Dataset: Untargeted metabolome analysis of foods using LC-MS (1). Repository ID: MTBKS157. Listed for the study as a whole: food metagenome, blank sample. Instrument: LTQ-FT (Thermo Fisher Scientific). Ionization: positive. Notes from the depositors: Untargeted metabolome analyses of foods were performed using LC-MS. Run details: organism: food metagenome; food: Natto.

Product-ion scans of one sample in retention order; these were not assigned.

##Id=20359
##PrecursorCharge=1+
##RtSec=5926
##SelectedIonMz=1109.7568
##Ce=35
m/z  Relative
441.112  0.301
465.429  0.225
538.583  0.199
551.268  0.231
569.633  0.389
573.206  0.242
596.490  0.867
669.492  0.235
686.270  0.207
696.737  0.171
792.527  0.262
924.775  0.277
1045.679  0.376
1091.696  1.000

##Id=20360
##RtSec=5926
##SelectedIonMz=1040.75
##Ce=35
m/z  Relative
459.358  0.060
469.223  0.076
582.225  0.084
600.336  0.067
681.415  0.062
685.362  0.121
703.465  1.000
778.492  0.063
794.561  0.066
812.309  0.074
814.435  0.084
909.474  0.102
927.421  0.176
1022.526  0.470

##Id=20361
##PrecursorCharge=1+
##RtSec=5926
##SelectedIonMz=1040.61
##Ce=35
m/z  Relative
469.155  0.062
564.232  0.072
572.338  0.083
582.301  0.122
685.425  0.094
703.417  1.000
778.448  0.062
812.392  0.078
881.479  0.082
891.495  0.076
909.426  0.140
927.547  0.105
1022.101  0.153
1022.727  0.343

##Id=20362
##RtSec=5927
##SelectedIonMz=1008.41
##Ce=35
m/z  Relative
441.352  0.117
455.197  0.102
550.236  0.077
554.283  0.123
568.285  0.220
649.349  0.088
667.395  0.215
685.454  1.000
780.538  0.171
849.453  0.143
859.536  0.077
877.443  0.297
895.432  0.227
990.638  0.501

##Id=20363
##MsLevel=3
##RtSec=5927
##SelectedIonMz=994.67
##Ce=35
m/z  Relative
427.418  0.578
591.035  0.375
632.307  1.000
668.326  0.470
669.522  0.889
670.631  0.600
671.481  0.620
735.388  0.523
749.846  0.828
762.662  0.474
764.984  0.715
834.422  0.577
851.338  0.840
976.603  0.954

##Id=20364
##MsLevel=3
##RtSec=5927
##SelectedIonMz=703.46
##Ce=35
m/z  Relative
229.196  0.114
342.080  0.169
412.528  0.112
441.289  0.780
455.504  0.386
459.390  0.791
473.277  0.202
509.416  0.129
525.889  0.467
544.356  0.335
554.101  0.154
572.308  1.000
657.444  0.161
685.630  0.271

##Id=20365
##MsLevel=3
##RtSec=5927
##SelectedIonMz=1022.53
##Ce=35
m/z  Relative
404.395  0.135
433.454  0.155
600.410  0.253
645.392  0.284
679.538  0.260
685.550  1.000
776.750  0.273
816.831  0.158
873.574  0.180
891.331  0.286
907.606  0.224
935.624  0.192
1004.384  0.596
1005.341  0.428

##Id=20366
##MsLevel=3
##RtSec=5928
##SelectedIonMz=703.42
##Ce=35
m/z  Relative
344.344  0.126
395.165  0.102
431.400  0.117
441.297  1.000
459.431  0.247
473.186  0.192
524.354  0.061
544.389  0.096
554.027  0.180
568.533  0.063
572.516  0.168
590.208  0.133
640.616  0.086
685.318  0.126

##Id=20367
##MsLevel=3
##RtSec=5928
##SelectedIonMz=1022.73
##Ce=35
m/z  Relative
441.486  0.201
564.316  0.197
572.324  0.549
663.108  0.256
667.429  0.213
681.318  0.160
685.374  1.000
746.502  0.188
778.683  0.276
909.961  0.271
935.667  0.258
974.609  0.248
1004.591  0.789
1005.296  0.180

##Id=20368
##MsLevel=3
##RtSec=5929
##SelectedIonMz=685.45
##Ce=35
m/z  Relative
328.154  0.155
341.995  0.096
395.227  0.275
423.096  0.194
441.226  1.000
455.269  0.297
459.292  0.181
508.247  0.223
509.324  0.116
526.315  0.106
536.404  0.370
554.383  0.530
639.453  0.143
667.457  0.206

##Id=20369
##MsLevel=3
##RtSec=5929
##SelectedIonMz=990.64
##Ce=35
m/z  Relative
550.148  0.244
631.323  0.459
649.415  0.193
667.599  1.000
746.506  0.273
761.568  0.152
762.641  0.152
780.899  0.198
831.495  0.285
859.387  0.829
860.014  0.179
877.571  0.622
944.446  0.270
972.378  0.235

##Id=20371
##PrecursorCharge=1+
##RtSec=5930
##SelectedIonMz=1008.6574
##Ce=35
m/z  Relative
441.253  0.088
455.271  0.054
536.287  0.054
554.381  0.087
568.349  0.114
649.374  0.086
667.396  0.215
685.440  1.000
764.447  0.053
780.556  0.088
849.405  0.123
877.601  0.194
895.498  0.201
990.538  0.539

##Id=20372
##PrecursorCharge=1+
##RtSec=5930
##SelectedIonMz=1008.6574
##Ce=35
m/z  Relative
441.347  0.078
455.205  0.065
554.371  0.088
568.321  0.139
649.327  0.080
667.368  0.184
685.423  1.000
686.552  0.168
780.542  0.107
849.411  0.137
877.447  0.202
895.555  0.142
990.589  0.507
991.579  0.153

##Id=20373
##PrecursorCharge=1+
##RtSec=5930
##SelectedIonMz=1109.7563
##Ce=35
m/z  Relative
484.338  0.193
572.595  0.193
573.567  0.222
596.238  0.179
668.383  0.214
695.394  0.943
712.256  0.181
750.276  0.462
765.555  0.203
792.830  1.000
864.483  0.438
991.442  0.388
1019.488  0.525
1091.901  0.562

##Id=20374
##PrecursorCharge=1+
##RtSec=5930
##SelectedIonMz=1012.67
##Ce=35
m/z  Relative
571.492  0.246
686.462  0.256
687.422  0.606
688.425  1.000
689.381  0.402
784.460  0.211
852.554  0.195
853.567  0.179
879.368  0.204
880.581  0.289
881.574  0.323
899.768  0.206
994.213  0.268
994.861  0.553

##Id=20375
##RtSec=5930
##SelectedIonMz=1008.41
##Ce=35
m/z  Relative
441.274  0.146
455.261  0.117
550.358  0.077
554.374  0.108
568.345  0.218
649.423  0.069
667.501  0.234
685.543  1.000
764.454  0.086
780.566  0.122
849.421  0.161
877.590  0.243
895.609  0.228
990.542  0.560

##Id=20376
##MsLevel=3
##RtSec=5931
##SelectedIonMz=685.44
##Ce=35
m/z  Relative
328.201  0.199
342.152  0.148
395.247  0.260
423.146  0.285
441.270  1.000
455.285  0.266
459.300  0.127
508.085  0.114
526.346  0.121
536.200  0.273
554.303  0.514
568.341  0.162
572.366  0.131
667.372  0.326

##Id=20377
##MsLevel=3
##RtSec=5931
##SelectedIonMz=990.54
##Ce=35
m/z  Relative
532.251  0.293
631.337  0.206
649.183  0.192
667.495  1.000
746.284  0.376
762.464  0.211
831.470  0.233
832.490  0.109
859.524  0.287
877.521  0.324
891.436  0.131
903.653  0.140
962.657  0.157
972.591  0.482

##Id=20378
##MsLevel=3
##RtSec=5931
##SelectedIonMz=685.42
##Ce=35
m/z  Relative
326.172  0.107
328.291  0.097
342.180  0.159
360.204  0.139
395.171  0.302
423.132  0.350
441.278  1.000
455.153  0.259
459.214  0.184
508.089  0.169
526.379  0.183
536.384  0.289
554.443  0.704
667.463  0.334

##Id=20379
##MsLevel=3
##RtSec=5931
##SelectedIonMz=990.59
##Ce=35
m/z  Relative
532.158  0.214
568.540  0.184
631.484  0.730
649.240  0.230
667.444  0.666
746.322  0.194
762.652  0.207
831.570  1.000
855.616  0.194
859.604  0.503
876.106  0.144
877.664  0.202
944.670  0.421
972.867  0.781

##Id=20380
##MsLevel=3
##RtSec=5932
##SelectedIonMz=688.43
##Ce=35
m/z  Relative
208.546  0.231
326.651  0.373
344.050  0.241
396.302  0.231
398.255  0.282
411.465  0.250
442.578  0.746
444.447  0.525
454.921  0.309
529.393  0.321
537.437  0.242
539.361  1.000
557.448  0.593
669.864  0.665

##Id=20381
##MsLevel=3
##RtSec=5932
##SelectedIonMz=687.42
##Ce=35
m/z  Relative
281.141  0.188
282.028  0.201
329.343  0.365
423.872  0.344
425.079  0.352
429.196  0.281
438.055  0.268
441.356  1.000
442.298  0.822
443.176  0.225
509.051  0.335
509.970  0.169
526.225  0.223
555.383  0.475

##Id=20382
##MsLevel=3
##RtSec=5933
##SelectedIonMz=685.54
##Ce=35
m/z  Relative
360.251  0.099
395.152  0.207
423.175  0.364
441.237  1.000
455.157  0.228
459.107  0.150
508.145  0.252
526.384  0.221
536.348  0.236
554.419  0.541
568.319  0.093
572.455  0.093
649.484  0.096
667.393  0.274

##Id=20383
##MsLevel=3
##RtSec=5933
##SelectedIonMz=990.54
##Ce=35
m/z  Relative
419.481  0.255
532.116  0.481
631.263  0.719
648.378  0.263
649.151  0.283
667.580  1.000
746.661  0.423
762.437  0.405
831.524  0.689
849.732  0.190
859.688  0.363
877.585  0.308
972.497  0.474
973.245  0.322

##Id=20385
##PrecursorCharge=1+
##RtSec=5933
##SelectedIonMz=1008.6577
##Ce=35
m/z  Relative
441.357  0.066
455.233  0.062
550.321  0.053
554.388  0.078
568.363  0.123
649.274  0.071
667.389  0.205
685.411  1.000
764.408  0.064
780.574  0.079
849.447  0.143
877.437  0.189
895.474  0.167
990.600  0.434

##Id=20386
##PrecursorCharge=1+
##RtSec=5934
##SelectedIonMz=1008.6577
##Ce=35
m/z  Relative
568.334  0.156
667.452  0.203
668.393  0.197
685.426  0.974
686.470  1.000
781.442  0.137
849.453  0.147
850.536  0.173
877.710  0.180
878.566  0.265
895.387  0.180
896.556  0.237
990.630  0.265
991.669  0.669

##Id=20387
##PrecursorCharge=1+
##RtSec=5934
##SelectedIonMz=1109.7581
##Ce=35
m/z  Relative
409.123  0.468
465.268  0.472
565.133  0.367
596.517  1.000
597.536  0.659
685.390  0.442
695.234  0.656
696.227  0.597
739.447  0.646
893.403  0.498
896.603  0.331
975.619  0.588
1073.043  0.858
1091.644  0.642

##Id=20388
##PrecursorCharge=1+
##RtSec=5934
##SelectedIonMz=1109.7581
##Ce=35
m/z  Relative
456.342  0.364
482.888  1.000
550.610  0.585
668.179  0.130
678.590  0.771
768.962  0.310
792.827  0.464
897.313  0.553

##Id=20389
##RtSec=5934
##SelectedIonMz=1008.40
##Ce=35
m/z  Relative
441.314  0.093
455.238  0.120
550.329  0.057
554.405  0.090
568.292  0.233
649.361  0.086
667.432  0.221
685.509  1.000
764.349  0.066
780.544  0.107
849.385  0.128
877.610  0.193
895.555  0.188
990.569  0.481

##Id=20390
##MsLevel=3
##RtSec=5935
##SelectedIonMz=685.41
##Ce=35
m/z  Relative
227.093  0.120
328.309  0.119
342.204  0.166
395.292  0.271
423.094  0.349
441.258  1.000
455.218  0.234
459.388  0.160
508.180  0.329
526.357  0.155
536.310  0.315
554.386  0.674
572.533  0.133
667.434  0.295

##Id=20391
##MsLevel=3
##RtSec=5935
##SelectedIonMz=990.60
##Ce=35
m/z  Relative
395.610  0.128
441.396  0.096
630.852  0.208
631.846  0.167
667.468  1.000
746.346  0.343
760.196  0.132
761.984  0.189
831.442  0.258
859.562  0.418
877.386  0.214
891.342  0.094
962.450  0.100
972.559  0.578

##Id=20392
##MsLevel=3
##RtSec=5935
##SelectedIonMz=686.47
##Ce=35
m/z  Relative
328.114  0.130
342.028  0.127
423.197  0.307
441.170  1.000
442.300  0.227
455.267  0.238
459.359  0.304
508.003  0.238
509.194  0.102
526.607  0.094
554.314  0.776
555.308  0.167
667.599  0.290
668.625  0.283

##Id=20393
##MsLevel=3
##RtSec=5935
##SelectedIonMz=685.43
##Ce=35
m/z  Relative
227.157  0.096
328.153  0.091
342.265  0.202
395.319  0.264
423.214  0.242
441.321  1.000
455.129  0.262
459.248  0.146
508.126  0.154
526.344  0.163
536.191  0.167
554.424  0.664
649.485  0.069
667.433  0.250

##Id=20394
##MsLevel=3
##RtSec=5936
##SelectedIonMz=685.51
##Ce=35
m/z  Relative
228.965  0.133
328.147  0.126
360.211  0.132
395.025  0.219
423.150  0.308
441.329  1.000
455.098  0.213
459.300  0.342
508.249  0.167
526.297  0.140
536.377  0.455
554.392  0.583
649.509  0.123
667.463  0.352

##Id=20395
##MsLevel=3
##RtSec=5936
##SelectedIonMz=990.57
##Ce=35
m/z  Relative
418.868  0.133
532.349  0.221
550.103  0.171
631.223  0.270
667.474  0.805
746.761  0.240
761.265  0.136
762.470  0.176
831.262  0.223
849.562  0.201
859.248  0.280
877.594  0.438
962.348  0.150
972.556  1.000

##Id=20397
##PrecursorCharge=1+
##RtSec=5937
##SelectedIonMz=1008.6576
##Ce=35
m/z  Relative
441.323  0.063
455.283  0.056
550.292  0.041
554.423  0.084
568.395  0.101
649.378  0.074
667.405  0.186
685.515  1.000
764.439  0.052
780.462  0.088
849.490  0.112
877.548  0.207
895.478  0.170
990.562  0.465

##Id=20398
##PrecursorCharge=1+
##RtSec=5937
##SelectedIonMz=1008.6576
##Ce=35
m/z  Relative
441.298  0.107
554.364  0.108
568.300  0.151
649.339  0.086
667.437  0.169
685.464  1.000
686.573  0.166
764.431  0.078
780.598  0.085
849.440  0.114
877.434  0.213
895.544  0.160
990.597  0.483
991.749  0.164

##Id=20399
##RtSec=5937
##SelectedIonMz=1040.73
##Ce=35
m/z  Relative
459.198  0.092
469.162  0.057
554.039  0.108
572.312  0.063
582.404  0.121
685.349  0.084
699.119  0.057
703.300  1.000
794.396  0.060
812.469  0.089
891.382  0.124
909.554  0.178
927.242  0.078
1022.415  0.496

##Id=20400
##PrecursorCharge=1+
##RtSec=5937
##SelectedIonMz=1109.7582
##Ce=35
m/z  Relative
328.181  0.736
413.106  0.447
482.751  0.332
485.458  0.206
578.242  0.737
596.687  1.000
677.298  0.449
686.522  0.575
696.536  0.281
740.598  0.460
793.443  0.385
1038.504  0.217
1091.700  0.585
1092.734  0.696

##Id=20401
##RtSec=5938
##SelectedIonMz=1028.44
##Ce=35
m/z  Relative
356.396  0.228
452.254  0.253
461.073  0.589
554.416  0.560
587.666  0.139
601.137  0.458
671.419  0.110
690.478  0.772
785.316  0.511
868.270  0.405
894.410  1.000
981.648  0.154
1008.978  0.426

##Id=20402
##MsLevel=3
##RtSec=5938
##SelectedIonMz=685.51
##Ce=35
m/z  Relative
328.249  0.148
342.070  0.141
395.173  0.346
423.102  0.270
441.368  1.000
455.310  0.276
459.325  0.171
508.065  0.332
509.348  0.122
526.444  0.138
536.347  0.370
554.311  0.625
649.410  0.099
667.368  0.321

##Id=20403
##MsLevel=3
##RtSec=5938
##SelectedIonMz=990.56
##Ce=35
m/z  Relative
419.261  0.136
532.169  0.227
550.371  0.087
631.270  0.224
649.391  0.231
667.522  1.000
746.479  0.143
761.786  0.147
762.527  0.160
831.588  0.273
859.626  0.278
877.699  0.319
962.565  0.131
972.445  0.193

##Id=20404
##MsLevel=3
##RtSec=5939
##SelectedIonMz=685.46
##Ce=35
m/z  Relative
227.062  0.147
328.247  0.093
342.214  0.104
395.111  0.178
423.164  0.285
441.345  1.000
455.157  0.183
459.335  0.111
508.150  0.162
526.472  0.130
536.266  0.219
554.410  0.625
568.328  0.085
667.412  0.271

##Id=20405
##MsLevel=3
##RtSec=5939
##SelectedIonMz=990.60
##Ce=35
m/z  Relative
419.278  0.178
536.325  0.178
631.334  0.642
649.424  0.200
667.345  1.000
667.975  0.257
746.316  0.307
761.466  0.229
762.406  0.315
831.403  0.732
849.408  0.230
859.551  0.357
877.541  0.593
972.480  0.471

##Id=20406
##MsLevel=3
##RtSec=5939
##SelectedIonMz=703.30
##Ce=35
m/z  Relative
360.091  0.460
378.175  0.338
395.205  0.252
413.173  0.331
423.291  0.590
441.261  0.562
442.634  0.522
455.587  0.564
459.263  1.000
477.269  0.579
485.624  0.204
544.712  0.435
572.429  0.565
590.639  0.273

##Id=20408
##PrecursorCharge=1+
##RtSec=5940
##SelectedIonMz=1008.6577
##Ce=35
m/z  Relative
568.309  0.121
569.312  0.140
650.456  0.102
667.492  0.125
668.429  0.208
685.396  0.467
686.482  1.000
687.550  0.188
781.468  0.110
850.473  0.162
878.558  0.261
896.541  0.216
991.509  0.603
992.675  0.261

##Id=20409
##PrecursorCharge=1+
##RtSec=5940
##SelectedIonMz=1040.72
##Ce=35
m/z  Relative
328.329  0.144
459.518  0.137
469.237  0.276
582.476  0.214
590.235  0.138
703.121  0.251
703.740  0.358
778.477  0.236
814.592  0.168
863.752  0.155
909.249  0.135
927.429  0.181
964.821  0.161
1022.495  1.000

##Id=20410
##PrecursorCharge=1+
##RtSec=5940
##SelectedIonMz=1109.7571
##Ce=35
m/z  Relative
354.860  0.171
418.459  0.138
442.083  0.176
465.470  0.183
491.573  0.161
583.437  0.117
597.354  0.279
696.649  0.194
758.585  0.100
811.536  0.092
847.812  0.098
924.609  0.127
925.767  0.121
1092.730  1.000

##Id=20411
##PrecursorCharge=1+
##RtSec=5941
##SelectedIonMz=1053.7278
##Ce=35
m/z  Relative
440.036  0.073
594.384  0.170
685.512  0.124
686.490  0.064
687.308  0.072
693.153  0.271
694.531  0.098
912.602  0.081
920.668  0.077
922.853  0.083
938.695  0.096
1017.534  0.163
1035.288  1.000
1035.922  0.623

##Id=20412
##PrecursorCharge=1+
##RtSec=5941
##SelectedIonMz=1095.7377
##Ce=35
m/z  Relative
432.953  0.179
575.573  0.408
809.610  1.000
1061.240  0.309
1077.654  0.187

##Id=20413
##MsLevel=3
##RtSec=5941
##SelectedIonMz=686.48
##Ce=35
m/z  Relative
342.216  0.139
361.425  0.201
395.385  0.330
441.279  0.581
442.442  1.000
455.181  0.155
509.217  0.160
527.263  0.262
536.390  0.141
537.394  0.238
554.397  0.205
555.388  0.482
569.291  0.152
668.404  0.262

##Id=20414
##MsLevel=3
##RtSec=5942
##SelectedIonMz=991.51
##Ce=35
m/z  Relative
346.240  0.242
396.356  0.215
532.128  0.309
551.432  0.467
631.430  0.341
632.465  0.232
667.588  0.584
668.530  1.000
747.360  0.403
832.557  0.515
860.519  0.361
874.494  0.203
973.566  0.493
974.542  0.329

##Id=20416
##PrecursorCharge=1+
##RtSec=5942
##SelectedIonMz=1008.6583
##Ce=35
m/z  Relative
455.218  0.098
568.319  0.147
569.310  0.152
668.454  0.195
684.891  0.094
685.517  0.528
686.441  1.000
687.545  0.157
781.421  0.108
850.492  0.164
878.524  0.283
896.572  0.205
991.563  0.683
992.672  0.259

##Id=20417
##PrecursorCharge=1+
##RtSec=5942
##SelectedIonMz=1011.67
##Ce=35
m/z  Relative
569.332  0.230
668.398  0.200
669.351  0.222
685.497  0.273
686.519  0.733
687.482  0.730
688.513  0.479
878.887  0.184
879.615  0.259
880.614  0.238
897.551  0.162
898.577  0.180
992.676  0.336
993.698  1.000

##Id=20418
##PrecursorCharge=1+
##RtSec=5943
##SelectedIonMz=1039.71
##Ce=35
m/z  Relative
461.040  0.376
557.589  0.570
639.338  0.393
687.597  0.653
688.445  0.462
709.622  0.593
861.610  0.183
877.773  0.296
880.447  0.961
887.751  0.518
890.241  0.215
908.453  0.593
952.463  0.480
1021.856  1.000

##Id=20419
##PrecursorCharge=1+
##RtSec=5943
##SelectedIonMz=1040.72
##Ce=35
m/z  Relative
314.032  0.129
441.476  0.183
469.487  0.181
477.255  0.103
582.414  0.112
645.570  0.115
685.294  0.350
703.385  1.000
794.525  0.185
907.571  0.108
909.173  0.190
923.706  0.115
927.547  0.212
1022.694  0.205

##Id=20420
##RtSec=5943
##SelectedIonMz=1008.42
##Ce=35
m/z  Relative
441.255  0.108
455.248  0.096
550.322  0.060
554.349  0.128
568.294  0.218
649.482  0.082
667.427  0.240
685.447  1.000
764.467  0.081
780.441  0.110
849.438  0.121
877.607  0.223
895.552  0.204
990.541  0.538

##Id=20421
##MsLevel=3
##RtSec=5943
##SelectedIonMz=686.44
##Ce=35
m/z  Relative
328.186  0.296
396.321  0.570
423.095  0.316
424.156  0.481
440.720  0.441
441.427  0.835
442.335  0.814
456.262  0.614
509.217  0.421
526.334  0.303
527.390  0.503
554.263  0.585
555.353  1.000
668.564  0.645

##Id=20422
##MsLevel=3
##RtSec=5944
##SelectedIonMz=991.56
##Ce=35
m/z  Relative
437.269  0.197
527.276  0.124
536.432  0.128
551.567  0.209
650.272  0.227
668.461  0.417
719.131  0.204
763.733  0.137
832.922  0.260
833.622  0.120
860.725  0.420
874.477  0.122
878.564  0.196
973.747  1.000

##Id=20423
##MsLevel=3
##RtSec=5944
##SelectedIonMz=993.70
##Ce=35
m/z  Relative
557.670  0.347
632.714  0.678
651.793  0.411
669.595  0.317
670.599  0.607
763.540  0.587
833.486  0.486
834.590  0.492
861.556  0.824
862.439  0.810
880.760  0.786
965.490  0.318
974.908  0.700
975.589  1.000

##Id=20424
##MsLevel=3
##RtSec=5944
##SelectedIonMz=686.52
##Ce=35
m/z  Relative
256.376  0.308
325.859  0.309
341.632  0.442
361.342  0.419
413.431  0.352
428.332  0.352
441.536  0.556
442.264  1.000
508.407  0.728
537.264  0.409
554.361  0.446
555.300  0.492
650.166  0.482
668.169  0.617

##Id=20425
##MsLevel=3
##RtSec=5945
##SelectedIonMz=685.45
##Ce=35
m/z  Relative
328.201  0.106
360.246  0.101
395.138  0.194
423.083  0.284
437.170  0.121
441.305  1.000
459.384  0.195
508.480  0.142
509.284  0.127
526.349  0.163
536.292  0.156
554.391  0.644
639.571  0.105
667.508  0.312

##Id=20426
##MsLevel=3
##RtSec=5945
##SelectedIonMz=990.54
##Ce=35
m/z  Relative
532.380  0.347
550.330  0.229
613.510  0.193
631.150  0.430
649.070  0.332
667.493  1.000
746.429  0.478
780.610  0.284
831.568  0.487
849.249  0.200
859.470  0.730
877.568  0.440
962.726  0.189
972.836  0.675

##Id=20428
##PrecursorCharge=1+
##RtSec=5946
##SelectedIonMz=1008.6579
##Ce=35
m/z  Relative
569.329  0.269
667.482  0.189
668.416  0.258
685.665  0.715
686.509  1.000
687.548  0.666
850.230  0.193
851.438  0.195
878.568  0.252
879.503  0.242
896.483  0.237
897.584  0.209
991.561  0.574
992.611  0.731

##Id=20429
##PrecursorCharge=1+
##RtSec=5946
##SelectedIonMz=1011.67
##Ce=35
m/z  Relative
569.302  0.193
570.324  0.251
669.389  0.218
685.491  0.230
686.433  0.702
687.458  1.000
688.612  0.338
782.505  0.141
851.404  0.164
879.567  0.248
880.465  0.289
897.507  0.288
992.510  0.546
993.600  0.721

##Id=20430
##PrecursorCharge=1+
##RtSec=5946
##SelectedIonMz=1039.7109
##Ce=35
m/z  Relative
556.432  0.053
670.603  0.051
687.427  0.412
688.567  0.267
777.281  0.049
792.307  0.059
793.698  0.062
806.874  0.057
825.691  0.056
908.490  0.138
950.445  0.053
1003.730  0.113
1020.729  0.127
1021.706  1.000

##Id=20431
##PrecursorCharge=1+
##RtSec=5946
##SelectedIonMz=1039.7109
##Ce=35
m/z  Relative
413.001  0.077
474.349  0.158
572.517  0.081
582.452  0.091
600.063  0.154
685.158  0.175
699.329  0.177
703.440  1.000
796.787  0.107
891.286  0.107
909.629  0.120
925.565  0.105
994.725  0.200
1022.671  0.628

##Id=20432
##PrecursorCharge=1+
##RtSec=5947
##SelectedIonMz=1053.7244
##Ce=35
m/z  Relative
368.371  0.097
481.230  0.124
482.366  0.109
577.746  0.066
594.473  0.074
676.395  0.075
685.567  0.085
686.431  0.137
694.384  0.255
809.204  0.116
922.662  0.098
938.672  0.117
1017.390  0.091
1035.631  1.000

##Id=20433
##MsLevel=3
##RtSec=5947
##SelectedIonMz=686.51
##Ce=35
m/z  Relative
360.235  0.226
396.300  0.203
423.156  0.315
441.298  0.628
442.289  1.000
456.273  0.282
460.110  0.240
508.214  0.272
509.148  0.234
510.238  0.204
537.285  0.320
554.512  0.387
555.380  0.524
668.462  0.630

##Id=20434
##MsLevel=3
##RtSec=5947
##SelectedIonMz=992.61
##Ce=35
m/z  Relative
632.653  0.243
649.897  0.449
667.408  0.268
668.429  0.840
669.546  1.000
747.509  0.292
764.025  0.216
860.511  0.824
861.427  0.792
878.602  0.297
879.517  0.243
964.126  0.330
973.579  0.333
974.635  0.304

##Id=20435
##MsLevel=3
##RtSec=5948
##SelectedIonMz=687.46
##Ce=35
m/z  Relative
343.220  0.292
395.299  0.386
396.840  0.269
424.277  0.199
425.365  0.252
442.407  0.583
443.394  0.451
460.418  0.172
508.632  0.434
509.588  0.394
510.310  0.190
554.484  0.350
556.259  1.000
669.426  0.369

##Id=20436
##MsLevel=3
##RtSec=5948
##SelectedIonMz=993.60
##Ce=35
m/z  Relative
634.496  0.256
668.597  0.641
669.486  1.000
749.644  0.282
763.443  0.286
764.366  0.302
834.028  0.511
851.536  0.308
862.279  0.561
877.517  0.245
879.340  0.334
880.464  0.422
947.714  0.240
975.845  0.345

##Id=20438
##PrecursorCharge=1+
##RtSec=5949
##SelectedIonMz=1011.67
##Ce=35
m/z  Relative
668.506  0.191
669.483  0.158
685.584  0.213
686.480  0.614
687.472  0.933
688.518  0.550
783.573  0.165
852.530  0.205
879.565  0.221
880.511  0.377
897.701  0.178
898.619  0.199
992.562  0.337
993.602  1.000

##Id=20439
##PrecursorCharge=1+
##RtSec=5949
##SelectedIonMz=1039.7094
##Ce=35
m/z  Relative
599.373  0.097
687.400  0.269
688.441  0.283
793.292  0.075
813.569  0.057
825.360  0.053
872.489  0.059
880.794  0.053
907.813  0.055
908.642  0.089
925.991  0.083
1003.770  0.114
1020.769  0.229
1021.735  1.000

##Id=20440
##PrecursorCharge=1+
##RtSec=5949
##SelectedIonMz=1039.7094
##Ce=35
m/z  Relative
343.658  0.194
457.340  0.114
469.469  0.162
487.289  0.178
564.046  0.220
582.458  0.193
681.309  0.163
695.602  0.121
703.462  1.000
880.767  0.249
909.483  0.226
927.546  0.354
1004.483  0.223
1022.658  0.960

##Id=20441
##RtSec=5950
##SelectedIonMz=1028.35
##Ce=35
m/z  Relative
299.084  0.095
558.295  0.152
588.148  0.163
671.462  0.512
672.304  0.187
682.680  0.175
689.868  0.291
690.564  0.116
800.853  0.178
884.687  0.291
991.057  0.169
1008.832  0.693
1009.697  1.000
1010.615  0.565

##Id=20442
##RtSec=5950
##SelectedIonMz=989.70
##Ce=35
m/z  Relative
710.676  1.000

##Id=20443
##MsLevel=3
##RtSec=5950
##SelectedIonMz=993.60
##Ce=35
m/z  Relative
551.492  0.314
633.354  0.497
649.517  0.367
667.757  0.521
668.552  1.000
669.485  0.634
762.612  0.289
764.774  0.440
765.624  0.420
832.590  0.282
860.644  0.284
861.400  0.331
878.318  0.285
879.301  0.361

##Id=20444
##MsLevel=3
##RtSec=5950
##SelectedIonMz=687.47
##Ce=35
m/z  Relative
329.019  0.200
343.011  0.325
371.212  0.322
441.360  0.427
442.292  0.866
443.360  1.000
457.120  0.311
510.463  0.251
528.828  0.236
538.470  0.669
555.310  0.325
556.174  0.648
574.508  0.201
669.502  0.746

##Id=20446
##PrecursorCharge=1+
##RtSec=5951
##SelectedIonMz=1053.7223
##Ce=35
m/z  Relative
464.130  0.078
472.409  0.095
483.390  0.144
575.982  0.107
595.800  0.173
597.354  0.107
685.862  0.203
688.613  0.067
825.633  0.130
906.420  0.113
936.005  0.090
940.651  0.467
1017.600  0.113
1035.717  1.000

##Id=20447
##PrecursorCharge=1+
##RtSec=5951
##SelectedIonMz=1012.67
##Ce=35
m/z  Relative
570.486  0.264
669.442  0.192
670.389  0.331
671.590  0.189
686.424  0.393
687.510  0.657
688.432  0.836
689.403  0.399
880.654  0.180
881.591  0.349
899.686  0.319
984.662  0.178
994.005  0.559
994.637  1.000

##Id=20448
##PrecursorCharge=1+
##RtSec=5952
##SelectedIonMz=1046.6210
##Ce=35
m/z  Relative
479.246  0.100
610.406  0.066
723.563  0.599
730.533  0.107
802.501  1.000
903.616  0.040
932.951  0.047
933.724  0.330
948.642  0.038
974.047  0.033
974.729  0.175
1002.636  0.046
1018.700  0.137
1028.733  0.167

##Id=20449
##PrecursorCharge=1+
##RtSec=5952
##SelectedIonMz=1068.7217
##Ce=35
m/z  Relative
355.014  0.043
359.201  0.086
539.893  0.039
650.425  0.061
687.407  0.065
726.622  0.324
788.729  0.060
824.565  0.082
838.179  0.056
891.663  0.057
1009.831  0.062
1032.823  0.096
1050.664  1.000
1052.005  0.093

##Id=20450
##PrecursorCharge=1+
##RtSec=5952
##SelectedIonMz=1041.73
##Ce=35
m/z  Relative
460.297  0.056
600.238  0.056
685.136  0.091
689.426  0.077
699.385  0.060
703.411  0.603
704.424  1.000
778.323  0.056
813.344  0.095
864.448  0.090
882.560  0.057
910.564  0.215
928.727  0.149
1023.610  0.913

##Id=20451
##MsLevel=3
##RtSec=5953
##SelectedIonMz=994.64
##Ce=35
m/z  Relative
552.387  0.403
558.633  0.378
570.255  0.517
633.491  0.967
643.555  0.356
669.914  0.766
670.602  0.930
691.698  0.559
766.482  1.000
863.606  0.602
877.391  0.484
881.465  0.428
930.041  0.390
976.894  0.638

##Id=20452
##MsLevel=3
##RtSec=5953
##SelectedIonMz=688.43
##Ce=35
m/z  Relative
227.001  0.437
299.138  0.183
343.244  0.652
344.925  0.264
363.563  0.194
431.847  0.493
440.705  0.225
441.704  0.866
443.483  0.482
444.416  0.607
456.317  1.000
509.525  0.941
510.400  0.677
670.433  0.215

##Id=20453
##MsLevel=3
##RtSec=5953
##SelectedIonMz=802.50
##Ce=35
m/z  Relative
359.733  0.065
407.476  0.070
438.010  0.038
479.337  0.708
588.703  0.078
629.424  0.031
641.635  0.061
659.885  0.025
704.502  0.113
714.541  0.055
730.492  1.000
758.748  0.109

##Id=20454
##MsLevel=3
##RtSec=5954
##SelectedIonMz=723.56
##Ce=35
m/z  Relative
398.353  0.074
479.350  1.000
480.219  0.023
497.628  0.141
592.305  0.046
610.527  0.855
706.532  0.071

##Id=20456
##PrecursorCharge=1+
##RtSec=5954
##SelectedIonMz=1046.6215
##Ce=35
m/z  Relative
479.322  0.125
610.352  0.089
705.586  0.045
723.477  0.572
730.664  0.092
802.505  1.000
820.310  0.031
903.762  0.039
915.536  0.035
933.544  0.395
948.679  0.032
974.716  0.169
1018.671  0.195
1028.614  0.101

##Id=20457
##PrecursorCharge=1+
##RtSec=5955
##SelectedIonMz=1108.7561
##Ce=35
m/z  Relative
370.187  0.200
441.335  0.275
483.292  0.356
578.353  0.156
596.349  0.708
667.464  0.203
677.470  0.134
695.340  0.564
739.590  0.336
792.457  0.278
905.483  0.129
923.581  0.322
1036.608  0.169
1090.686  1.000

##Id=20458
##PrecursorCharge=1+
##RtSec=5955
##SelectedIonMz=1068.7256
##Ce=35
m/z  Relative
564.536  0.064
665.436  0.042
685.208  0.125
688.306  0.028
709.404  0.115
727.386  0.130
745.692  0.051
824.676  0.038
856.300  0.057
859.758  0.060
936.768  0.068
970.667  0.042
1009.735  0.056
1050.782  1.000
